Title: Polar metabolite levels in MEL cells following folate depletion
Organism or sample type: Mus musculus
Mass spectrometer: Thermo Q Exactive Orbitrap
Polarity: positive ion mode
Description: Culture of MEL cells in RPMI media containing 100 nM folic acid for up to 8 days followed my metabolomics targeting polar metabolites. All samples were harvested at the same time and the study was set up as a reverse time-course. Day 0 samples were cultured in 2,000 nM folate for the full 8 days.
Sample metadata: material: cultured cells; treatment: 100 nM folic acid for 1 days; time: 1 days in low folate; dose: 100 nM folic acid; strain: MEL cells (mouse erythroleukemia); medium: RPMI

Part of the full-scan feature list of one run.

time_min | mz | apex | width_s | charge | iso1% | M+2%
9.39 | 147.067 | 6.3e5 | 14 | - | - | -
9.39 | 88.076 | 5.6e5 | 30 | - | - | -
9.39 | 147.086 | 5.1e5 | 9 | - | - | -
9.39 | 866.681 | 5.1e5 | 9 | - | - | -
9.39 | 171.076 | 4.8e5 | 16 | - | - | -
9.39 | 283.067 | 3.3e5 | 14 | - | - | -
9.39 | 112.039 | 2.0e5 | 16 | - | - | -
9.39 | 143.154 | 1.7e5 | 25 | - | - | -
9.39 | 292.142 | 1.5e5 | 12 | - | - | -
9.39 | 263.002 | 1.2e5 | 9 | - | - | -
9.39 | 405.118 | 9.6e4 | 7 | - | - | -
9.39 | 519.206 | 9.5e4 | 7 | - | - | -
9.39 | 277.103 | 9.1e4 | 14 | - | - | -
9.39 | 396.094 | 8.2e4 | 5 | - | - | -
9.39 | 282.039 | 7.3e4 | 7 | - | - | -
9.39 | 280.189 | 6.9e4 | 7 | - | - | -
9.41 | 439.551 | 1.2e5 | 9 | - | - | -
9.41 | 506.130 | 9.0e4 | 9 | - | - | -
9.43 | 361.183 | 8.1e5 | 16 | - | - | -
9.43 | 696.141 | 7.9e5 | 14 | - | - | -
9.43 | 507.126 | 5.3e5 | 8 | 1 | 22 | -
9.43 | 207.061 | 4.7e5 | 25 | - | - | -
9.43 | 146.980 | 4.6e5 | 25 | - | - | -
9.43 | 351.055 | 3.0e5 | 9 | - | - | -
9.43 | 147.096 | 2.9e5 | 9 | - | - | -
9.43 | 392.021 | 2.5e5 | 24 | 1 | 41 | -
9.43 | 527.567 | 2.3e5 | 7 | 2 | 49 | -
9.43 | 147.090 | 2.3e5 | 14 | - | - | -
9.43 | 389.178 | 2.2e5 | 14 | 1 | 5 | -
9.43 | 114.055 | 1.9e5 | 16 | - | - | -
9.43 | 330.997 | 1.5e5 | 7 | - | - | -
9.43 | 363.061 | 1.5e5 | 18 | - | - | -
9.43 | 440.133 | 1.5e5 | 14 | - | - | -
9.43 | 461.016 | 1.4e5 | 7 | - | - | -
9.43 | 75.031 | 1.4e5 | 11 | - | - | -
9.43 | 346.124 | 1.4e5 | 11 | - | - | -
9.43 | 252.144 | 1.1e5 | 7 | - | - | -
9.43 | 524.074 | 9.3e4 | 5 | - | - | -
9.43 | 400.255 | 8.0e4 | 7 | - | - | -
9.43 | 417.041 | 7.7e4 | 7 | - | - | -
